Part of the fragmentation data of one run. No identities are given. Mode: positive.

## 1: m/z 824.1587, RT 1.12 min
86.0973 ... 8; 129.1036 ... 4; 132.1009 ... 7; 157.1293 ... 4; 203.1377 ... 40; 327.2270 ... 4; 622.0266 ... 100; 623.0314 ... 20; 624.0438 ... 7

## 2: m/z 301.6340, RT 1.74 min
85.0409 ... 6; 93.0323 ... 6; 104.0517 ... 10; 110.0712 ... 100; 111.0758 ... 12; 114.0925 ... 14; 129.0681 ... 7; 130.0967 ... 7; 136.0782 ... 11; 141.0983 ... 6; 142.0809 ... 9; 148.0600 ... 5; 156.0764 ... 69; 157.0812 ... 7; 159.1113 ... 24; 167.0820 ... 16; 170.1367 ... 5; 183.1457 ... 9; 185.0915 ... 15; 187.0779 ... 8; 187.1066 ... 15; 187.1449 ... 9; 196.0989 ... 5; 201.1192 ... 9; 204.1409 ... 5; 205.1053 ... 6; 221.1203 ... 7; 225.1668 ... 7; 233.0948 ... 12; 239.0400 ... 5; 239.1094 ... 6; 241.1288 ... 6; 260.1989 ... 5; 269.0945 ... 6; 280.1456 ... 6; 287.1123 ... 8

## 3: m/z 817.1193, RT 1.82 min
136.0732 ... 32; 137.0698 ... 8; 179.0683 ... 52; 180.0696 ... 6; 196.0965 ... 74; 197.1001 ... 10; 274.1100 ... 5; 481.1837 ... 4; 488.2466 ... 5; 534.1600 ... 5; 539.9608 ... 4; 621.9599 ... 6; 622.0281 ... 100; 623.0390 ... 15

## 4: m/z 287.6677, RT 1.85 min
84.0836 ... 7; 94.9907 ... 5; 95.0255 ... 6; 96.0880 ... 6; 99.0575 ... 5; 102.0614 ... 6; 110.0703 ... 14; 112.0506 ... 62; 113.0508 ... 5; 115.0865 ... 4; 116.0685 ... 5; 120.0811 ... 9; 129.1065 ... 5; 130.0555 ... 5; 132.0857 ... 5; 136.0616 ... 100; 137.0534 ... 5; 139.1232 ... 5; 151.0842 ... 5; 157.1025 ... 7; 162.0994 ... 4; 165.0885 ... 5; 166.0894 ... 5; 171.0071 ... 6; 173.0338 ... 6; 175.1261 ... 7; 181.0989 ... 6; 183.1524 ... 6; 194.0858 ... 5; 200.0350 ... 5; 204.1392 ... 6; 241.0822 ... 5; 247.1329 ... 4; 258.1112 ... 4; 260.2179 ... 4; 272.1641 ... 5

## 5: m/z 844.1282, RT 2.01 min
223.1094 ... 14; 622.0309 ... 100; 623.0247 ... 12; 624.0375 ... 6

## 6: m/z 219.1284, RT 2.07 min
83.0585 ... 6; 86.0889 ... 12; 94.0495 ... 5; 95.0530 ... 5; 99.0891 ... 6; 100.0471 ... 6; 103.0475 ... 14; 110.0063 ... 5; 110.0684 ... 100; 115.0812 ... 5; 120.0759 ... 39; 121.0700 ... 8; 141.0907 ... 9; 144.0629 ... 10; 147.9572 ... 5; 154.0973 ... 5; 156.0697 ... 27; 157.1060 ... 6; 158.0874 ... 18; 174.0152 ... 6; 175.1138 ... 12; 190.0314 ... 5; 192.0612 ... 6

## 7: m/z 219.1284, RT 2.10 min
86.0961 ... 5; 103.0561 ... 4; 110.0712 ... 100; 111.0726 ... 6; 120.0881 ... 12; 131.0453 ... 7; 136.0824 ... 4; 156.0768 ... 58; 157.0838 ... 9; 162.0995 ... 6; 175.1225 ... 8; 191.1313 ... 6

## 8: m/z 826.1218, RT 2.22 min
188.0706 ... 52; 189.0747 ... 8; 205.0973 ... 24; 622.0297 ... 100; 623.0347 ... 14

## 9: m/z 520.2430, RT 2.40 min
104.0525 ... 10; 129.0993 ... 20; 130.0488 ... 12; 130.0845 ... 9; 132.1012 ... 43; 146.0649 ... 13; 147.1128 ... 22; 169.1325 ... 10; 173.0911 ... 11; 173.1267 ... 11; 174.0589 ... 34; 187.0676 ... 32; 189.0840 ... 12; 200.1423 ... 11; 201.0890 ... 10; 201.1226 ... 17; 203.0644 ... 21; 203.1053 ... 11; 204.0751 ... 10; 215.1392 ... 19; 218.1138 ... 16; 218.1495 ... 48; 219.1487 ... 10; 229.1216 ... 14; 243.1327 ... 18; 247.1252 ... 11; 258.1059 ... 13; 259.0896 ... 11; 261.1429 ... 100; 274.0994 ... 10; 288.1196 ... 22; 303.1006 ... 42; 329.1784 ... 20; 347.1911 ... 12; 375.1397 ... 11; 520.2447 ... 84

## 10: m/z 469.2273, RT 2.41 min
97.0289 ... 9; 112.0502 ... 26; 116.0694 ... 5; 126.0566 ... 9; 129.1037 ... 5; 135.0265 ... 5; 136.0601 ... 19; 144.0668 ... 7; 152.0563 ... 100; 153.0584 ... 6; 154.0489 ... 8; 156.0746 ... 5; 157.0957 ... 5; 171.0350 ... 4; 171.0744 ... 8; 187.1073 ... 5; 189.0855 ... 44; 190.0919 ... 5; 193.0545 ... 6; 195.0803 ... 5; 213.0805 ... 4; 217.0809 ... 24; 226.1170 ... 6; 234.1424 ... 13; 244.1268 ... 5; 244.1658 ... 4; 248.0736 ... 5; 251.1431 ... 6; 272.0882 ... 5; 285.1459 ... 6; 286.1662 ... 6; 290.0970 ... 7; 333.2127 ... 11; 342.1309 ... 5; 389.1628 ... 10; 432.2803 ... 6

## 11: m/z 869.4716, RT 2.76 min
129.1024 ... 10; 186.1286 ... 6; 201.1105 ... 8; 203.1048 ... 9; 230.1005 ... 8; 243.1425 ... 7; 244.1583 ... 5; 245.0821 ... 8; 245.1798 ... 13; 246.1031 ... 8; 261.1105 ... 7; 277.1089 ... 6; 282.1747 ... 8; 325.1620 ... 10; 325.1883 ... 17; 345.1264 ... 7; 358.2064 ... 7; 359.2277 ... 9; 373.1763 ... 7; 385.2092 ... 6; 396.2137 ... 7; 397.2107 ... 5; 439.2387 ... 6; 482.2496 ... 8; 502.2626 ... 6; 512.2840 ... 6; 519.2306 ... 6; 551.2965 ... 7; 568.3304 ... 21; 569.3485 ... 8; 605.3090 ... 6; 622.2945 ... 6; 626.3130 ... 16; 639.3844 ... 6; 746.3114 ... 6; 869.4606 ... 100

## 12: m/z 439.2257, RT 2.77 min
102.0556 ... 5; 110.0718 ... 64; 120.0813 ... 4; 129.1032 ... 7; 136.0758 ... 13; 141.1015 ... 5; 143.1177 ... 63; 144.1210 ... 6; 156.0753 ... 9; 162.1034 ... 9; 171.1132 ... 25; 190.0997 ... 8; 199.1078 ... 23; 215.1386 ... 100; 216.1418 ... 12; 221.1016 ... 21; 227.1022 ... 27; 228.1108 ... 6; 235.1207 ... 6; 239.1146 ... 9; 244.1624 ... 5; 249.0977 ... 12; 267.1087 ... 31; 331.1639 ... 5; 334.1898 ... 9; 352.1969 ... 12; 354.1727 ... 30; 354.6719 ... 10; 356.1442 ... 32; 357.1546 ... 5; 378.1411 ... 14; 379.1427 ... 5; 396.1535 ... 26; 397.1572 ... 6; 424.1483 ... 22; 425.1548 ... 4

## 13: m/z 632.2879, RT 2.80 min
101.0719 ... 35; 129.1037 ... 37; 147.0760 ... 22; 147.1089 ... 20; 169.0951 ... 18; 173.0557 ... 33; 183.1151 ... 23; 187.0689 ... 27; 187.1066 ... 49; 198.0864 ... 33; 200.1031 ... 22; 201.0900 ... 25; 201.1197 ... 44; 212.1071 ... 19; 215.1011 ... 39; 216.0938 ... 34; 217.0839 ... 26; 226.1185 ... 19; 227.1071 ... 24; 229.1181 ... 100; 230.1145 ... 30; 232.1270 ... 38; 258.1091 ... 48; 274.1362 ... 26; 277.1934 ... 19; 286.1480 ... 25; 287.1019 ... 23; 287.1333 ... 23; 288.0819 ... 43; 298.1405 ... 30; 311.1712 ... 19; 332.1412 ... 26; 369.1436 ... 21; 403.1084 ... 34; 515.2096 ... 20; 516.1849 ... 19

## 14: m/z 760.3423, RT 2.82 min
86.0923 ... 6; 129.1023 ... 7; 185.0907 ... 8; 213.0877 ... 14; 229.1494 ... 4; 230.1470 ... 5; 231.0964 ... 3; 242.1486 ... 4; 245.1138 ... 3; 249.1086 ... 13; 325.1859 ... 3; 326.1679 ... 29; 327.1755 ... 6; 342.1612 ... 4; 377.2018 ... 14; 454.2289 ... 15; 455.2234 ... 6; 465.2786 ... 3; 473.2249 ... 3; 478.2474 ... 9; 499.2629 ... 3; 531.2244 ... 3; 568.2735 ... 6; 589.2920 ... 3; 607.2845 ... 5; 654.3004 ... 3; 654.8072 ... 5; 669.3276 ... 6; 686.8282 ... 4; 710.3057 ... 6; 756.4208 ... 4; 757.3617 ... 7; 757.4183 ... 15; 758.3257 ... 10; 758.3915 ... 22; 760.3428 ... 100

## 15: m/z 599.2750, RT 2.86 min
101.0721 ... 26; 136.0735 ... 39; 147.0797 ... 27; 173.1260 ... 37; 185.1290 ... 30; 187.1059 ... 42; 189.1224 ... 27; 201.0891 ... 51; 201.1236 ... 36; 204.1327 ... 24; 215.1306 ... 30; 216.0935 ... 29; 228.1305 ... 39; 244.0870 ... 26; 244.1291 ... 61; 245.1144 ... 32; 260.1247 ... 28; 271.1351 ... 25; 274.1372 ... 43; 282.1387 ... 27; 315.1292 ... 68; 325.1507 ... 40; 328.1977 ... 27; 341.2148 ... 24; 342.1639 ... 36; 343.1588 ... 71; 370.2149 ... 38; 371.1904 ... 100; 373.2008 ... 27; 386.2004 ... 39; 414.1945 ... 65; 428.2106 ... 63; 499.2736 ... 40; 527.2916 ... 71; 528.2881 ... 25; 597.3259 ... 32

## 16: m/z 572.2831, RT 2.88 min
147.0759 ... 4; 185.1640 ... 20; 213.1585 ... 9; 215.1381 ... 100; 216.1417 ... 15; 227.1752 ... 5; 228.1353 ... 4; 229.1281 ... 7; 254.1462 ... 5; 257.1234 ... 29; 285.1543 ... 8; 286.1755 ... 7; 311.1725 ... 6; 328.1962 ... 29; 329.1986 ... 5; 356.1935 ... 40; 357.1982 ... 7; 570.3287 ... 26

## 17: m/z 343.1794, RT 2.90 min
84.0796 ... 33; 86.0947 ... 29; 93.0445 ... 11; 110.0710 ... 59; 120.0824 ... 30; 127.0856 ... 16; 129.1043 ... 30; 130.0824 ... 15; 136.0752 ... 31; 141.1045 ... 19; 156.0773 ... 100; 157.0804 ... 13; 157.1270 ... 12; 159.0903 ... 12; 169.1349 ... 15; 171.0745 ... 14; 173.1286 ... 66; 174.1334 ... 20; 175.1187 ... 39; 183.1129 ... 24; 183.1486 ... 12; 185.0974 ... 15; 186.1229 ... 17; 189.0835 ... 22; 201.1251 ... 27; 212.0960 ... 16; 215.1376 ... 31; 217.0854 ... 17; 227.1126 ... 12; 229.1207 ... 17; 243.1269 ... 17; 249.1254 ... 11; 252.1135 ... 14; 253.0889 ... 19; 255.1415 ... 16; 269.1604 ... 13

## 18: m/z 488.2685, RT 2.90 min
110.0718 ... 4; 120.0804 ... 100; 121.0845 ... 9; 129.0649 ... 8; 129.1013 ... 6; 140.0806 ... 5; 158.0927 ... 5; 175.1166 ... 14; 177.1008 ... 18; 191.1175 ... 7; 200.1417 ... 4; 201.1240 ... 5; 205.0960 ... 5; 212.1363 ... 4; 215.1385 ... 6; 255.1432 ... 33; 256.1452 ... 5; 272.1712 ... 12; 276.1346 ... 5; 288.0834 ... 8; 343.2066 ... 23; 344.2060 ... 4; 359.1185 ... 6; 458.2338 ... 10

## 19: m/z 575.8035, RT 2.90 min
86.0961 ... 19; 147.0739 ... 16; 185.1637 ... 100; 187.1082 ... 33; 197.1273 ... 15; 203.0975 ... 28; 213.1191 ... 35; 213.1612 ... 58; 215.1380 ... 31; 216.1404 ... 15; 217.0876 ... 20; 217.1169 ... 27; 227.1015 ... 18; 228.1308 ... 20; 229.1536 ... 29; 230.1162 ... 60; 244.1236 ... 34; 245.1124 ... 14; 247.1112 ... 48; 299.1397 ... 18; 301.1530 ... 16; 304.1573 ... 20; 316.1539 ... 16; 329.1810 ... 15; 330.1236 ... 15; 332.1454 ... 23; 343.1626 ... 19; 348.1687 ... 16; 357.1865 ... 24; 390.1770 ... 18; 429.2311 ... 15; 459.2008 ... 17; 472.2492 ... 14; 572.3351 ... 14; 573.2768 ... 20; 574.2977 ... 27

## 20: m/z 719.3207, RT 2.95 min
129.1034 ... 37; 147.0781 ... 21; 173.0536 ... 17; 173.1273 ... 100; 187.1040 ... 18; 201.1217 ... 58; 229.1212 ... 12; 229.1508 ... 12; 230.0768 ... 15; 232.1289 ... 33; 241.0785 ... 21; 243.1351 ... 12; 244.0930 ... 17; 244.1289 ... 11; 257.1235 ... 13; 286.1693 ... 12; 287.0974 ... 17; 288.0793 ... 31; 302.1293 ... 11; 316.1492 ... 24; 329.1451 ... 13; 355.1591 ... 12; 402.1254 ... 17; 403.1045 ... 29; 442.1950 ... 15; 456.1710 ... 12; 470.1871 ... 18; 488.1970 ... 30; 519.1956 ... 15; 567.2153 ... 11; 585.2085 ... 13; 602.2407 ... 17; 603.2396 ... 11; 701.2889 ... 13; 717.3159 ... 12; 719.3253 ... 30

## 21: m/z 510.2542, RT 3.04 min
86.0977 ... 20; 101.0688 ... 16; 120.0819 ... 15; 132.0982 ... 17; 136.0737 ... 27; 143.1191 ... 33; 157.0613 ... 37; 171.0731 ... 14; 171.1105 ... 28; 175.0717 ... 38; 185.0893 ... 13; 200.1252 ... 16; 201.1261 ... 15; 203.0672 ... 60; 213.1176 ... 15; 215.1400 ... 36; 227.1021 ... 22; 228.1324 ... 14; 229.1169 ... 17; 230.1089 ... 17; 231.0916 ... 19; 244.0895 ... 17; 260.0899 ... 100; 261.0870 ... 17; 276.1524 ... 17; 279.1357 ... 15; 286.1421 ... 15; 299.1712 ... 22; 327.1663 ... 34; 342.1245 ... 15; 361.1712 ... 15; 373.1738 ... 22; 398.1642 ... 14; 447.2192 ... 33; 456.1748 ... 22; 510.2607 ... 17

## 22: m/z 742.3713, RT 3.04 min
129.1012 ... 7; 155.0795 ... 6; 157.1313 ... 7; 185.1286 ... 7; 201.1194 ... 5; 214.1151 ... 6; 232.1065 ... 5; 243.1368 ... 6; 244.0964 ... 5; 256.1231 ... 5; 270.1096 ... 32; 287.1333 ... 6; 304.1108 ... 5; 339.1323 ... 5; 345.2121 ... 12; 356.1589 ... 6; 367.1277 ... 14; 368.1231 ... 5; 384.1523 ... 32; 385.1282 ... 8; 385.1589 ... 9; 386.1610 ... 8; 438.2033 ... 8; 455.2231 ... 26; 456.2243 ... 8; 466.1965 ... 13; 467.2009 ... 6; 483.2185 ... 29; 484.2171 ... 7; 540.2390 ... 6; 541.2290 ... 8; 558.2511 ... 100; 559.2568 ... 30; 560.2594 ... 7; 667.3296 ... 13; 742.3734 ... 13

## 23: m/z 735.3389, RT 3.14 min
136.0729 ... 20; 171.1129 ... 14; 185.0912 ... 11; 187.0793 ... 10; 215.1384 ... 16; 229.1078 ... 12; 230.1138 ... 100; 231.1154 ... 27; 233.1471 ... 14; 242.1430 ... 12; 256.1294 ... 9; 258.1081 ... 8; 317.1486 ... 9; 342.1782 ... 12; 345.1599 ... 8; 357.1896 ... 8; 376.1568 ... 10; 389.1962 ... 10; 398.2052 ... 24; 399.2032 ... 32; 405.1807 ... 8; 413.1604 ... 9; 430.1432 ... 11; 443.2145 ... 8; 459.2085 ... 10; 474.2608 ... 8; 475.2753 ... 12; 490.2318 ... 10; 502.2599 ... 13; 503.2623 ... 13; 504.2697 ... 14; 585.2766 ... 9; 603.2801 ... 10; 731.3694 ... 18; 732.3719 ... 21; 733.3657 ... 15

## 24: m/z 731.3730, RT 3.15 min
86.0938 ... 9; 136.0741 ... 19; 155.0780 ... 7; 169.0955 ... 18; 172.0599 ... 7; 186.0869 ... 7; 197.1283 ... 10; 199.1091 ... 8; 213.0865 ... 11; 215.1381 ... 47; 216.1394 ... 12; 229.1207 ... 10; 230.1113 ... 100; 243.1318 ... 18; 244.1289 ... 10; 258.1095 ... 7; 274.1030 ... 22; 274.1356 ... 8; 300.1380 ... 7; 300.1611 ... 9; 301.1113 ... 7; 301.1471 ... 14; 309.1578 ... 9; 334.1768 ... 10; 339.1965 ... 9; 370.2005 ... 8; 387.1838 ... 8; 398.2009 ... 68; 399.2007 ... 17; 403.1478 ... 10; 431.2318 ... 8; 488.2297 ... 8; 502.2581 ... 20; 503.2655 ... 13; 516.2308 ... 18; 731.3751 ... 28

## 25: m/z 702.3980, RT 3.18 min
129.0992 ... 12; 130.0494 ... 17; 147.0744 ... 27; 173.1280 ... 24; 187.1086 ... 21; 199.1812 ... 16; 201.1227 ... 100; 202.1213 ... 14; 215.1366 ... 20; 216.1393 ... 13; 227.1038 ... 14; 227.1701 ... 15; 229.1537 ... 16; 230.1180 ... 19; 240.0960 ... 17; 241.0821 ... 16; 243.1346 ... 21; 244.1299 ... 19; 244.1624 ... 12; 255.1036 ... 13; 258.1086 ... 58; 276.1162 ... 38; 314.2040 ... 81; 315.2085 ... 14; 316.1477 ... 12; 326.1715 ... 12; 356.2214 ... 19; 358.1967 ... 13; 371.1913 ... 20; 377.1451 ... 13; 389.2002 ... 32; 427.2888 ... 19; 443.2469 ... 13; 444.2181 ... 13; 502.2819 ... 22; 702.4005 ... 12

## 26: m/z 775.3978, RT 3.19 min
215.1313 ... 13; 229.1503 ... 22; 240.1322 ... 13; 244.1270 ... 23; 253.1306 ... 10; 258.1408 ... 12; 304.1504 ... 13; 316.1010 ... 12; 316.1590 ... 11; 342.1313 ... 51; 358.1584 ... 12; 360.1406 ... 37; 361.1420 ... 15; 361.1679 ... 11; 373.1718 ... 23; 377.1380 ... 41; 378.1477 ... 16; 388.1806 ... 11; 398.2082 ... 10; 412.2124 ... 15; 413.1598 ... 100; 414.1641 ... 15; 431.1737 ... 57; 432.1862 ... 11; 459.2472 ... 14; 470.2558 ... 10; 498.2509 ... 11; 513.2831 ... 11; 560.3046 ... 15; 575.2780 ... 12; 671.3011 ... 13; 671.3683 ... 11; 772.3966 ... 26; 772.4579 ... 16; 773.4188 ... 23; 775.3960 ... 53

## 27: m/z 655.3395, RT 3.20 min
110.0710 ... 12; 116.0687 ... 16; 129.1026 ... 15; 136.0804 ... 8; 147.1101 ... 9; 171.1121 ... 19; 173.0901 ... 10; 184.0724 ... 20; 185.0946 ... 10; 187.1051 ... 12; 199.1056 ... 66; 201.0923 ... 11; 201.1206 ... 21; 202.1154 ... 9; 203.1066 ... 14; 211.1468 ... 12; 212.1032 ... 10; 215.1334 ... 18; 217.1162 ... 20; 226.1185 ... 18; 227.1031 ... 21; 229.0923 ... 100; 229.1512 ... 12; 230.1081 ... 12; 242.1484 ... 16; 243.1181 ... 8; 279.1324 ... 10; 297.1645 ... 9; 311.1655 ... 9; 314.1699 ... 84; 315.1758 ... 20; 325.1465 ... 12; 342.1771 ... 44; 377.1463 ... 12; 398.2051 ... 13; 406.1931 ... 9

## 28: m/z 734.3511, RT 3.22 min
219.1348 ... 6; 228.0694 ... 6; 229.1551 ... 11; 244.1310 ... 15; 245.0766 ... 7; 248.1582 ... 7; 288.1181 ... 17; 316.1157 ... 91; 317.1161 ... 8; 318.1611 ... 6; 349.2105 ... 32; 359.1405 ... 6; 378.2029 ... 19; 387.1524 ... 100; 388.1570 ... 16; 391.1494 ... 8; 398.2083 ... 11; 403.2502 ... 6; 415.1392 ... 7; 446.2261 ... 6; 457.2250 ... 8; 468.1727 ... 11; 486.2161 ... 25; 487.1911 ... 7; 487.2155 ... 9; 504.1953 ... 16; 506.2339 ... 6; 528.2645 ... 13; 599.2612 ... 7; 601.2527 ... 7; 617.2736 ... 16; 618.2852 ... 12; 730.4160 ... 7; 731.3857 ... 30; 732.3608 ... 43; 734.3492 ... 34

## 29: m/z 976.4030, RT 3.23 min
201.1201 ... 7; 203.1020 ... 6; 240.1297 ... 12; 246.0875 ... 7; 332.1481 ... 9; 342.1268 ... 15; 352.1906 ... 7; 355.1601 ... 8; 361.1409 ... 9; 413.1628 ... 8; 431.1752 ... 23; 439.1746 ... 10; 456.1801 ... 7; 489.2674 ... 13; 499.2380 ... 6; 515.1550 ... 9; 532.1784 ... 21; 533.1801 ... 8; 599.2875 ... 7; 628.1972 ... 7; 628.2375 ... 11; 645.2720 ... 13; 646.2601 ... 6; 740.2592 ... 6; 746.3027 ... 7; 757.2015 ... 7; 757.2825 ... 28; 758.2928 ... 20; 759.2890 ... 8; 774.3071 ... 55; 775.3191 ... 27; 840.3838 ... 6; 973.5064 ... 27; 974.0082 ... 13; 974.5192 ... 12; 976.4087 ... 100

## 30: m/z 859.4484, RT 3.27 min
215.1371 ... 13; 229.1571 ... 12; 260.1598 ... 23; 301.1162 ... 9; 342.1369 ... 9; 357.1729 ... 9; 358.1708 ... 10; 388.1451 ... 15; 470.1907 ... 12; 470.2607 ... 10; 473.2357 ... 17; 483.2168 ... 11; 484.2150 ... 15; 487.2167 ... 29; 488.2195 ... 11; 501.2310 ... 30; 502.2371 ... 10; 538.2306 ... 9; 572.2980 ... 15; 583.2706 ... 24; 596.2959 ... 11; 597.2862 ... 17; 600.2951 ... 53; 601.2951 ... 13; 602.3072 ... 14; 614.3132 ... 29; 615.3178 ... 9; 685.4064 ... 14; 696.3525 ... 22; 713.3807 ... 43; 714.3802 ... 10; 715.3773 ... 8; 843.4341 ... 13; 857.3671 ... 9; 857.4417 ... 15; 859.4483 ... 100

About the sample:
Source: Mus musculus
Instrument: maXis
Sample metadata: treatment: gavage of Tyrosocholic acid; extract: methanol-water (7:3); health: healthy; background: antibiotic treated (ampicillin, vancomycin, neomycin, metronidazole); material: duodenum; method: C18 reverse phase, ESI positive, maXis Impact HD
Study: Antibiotic Mice All Tissue
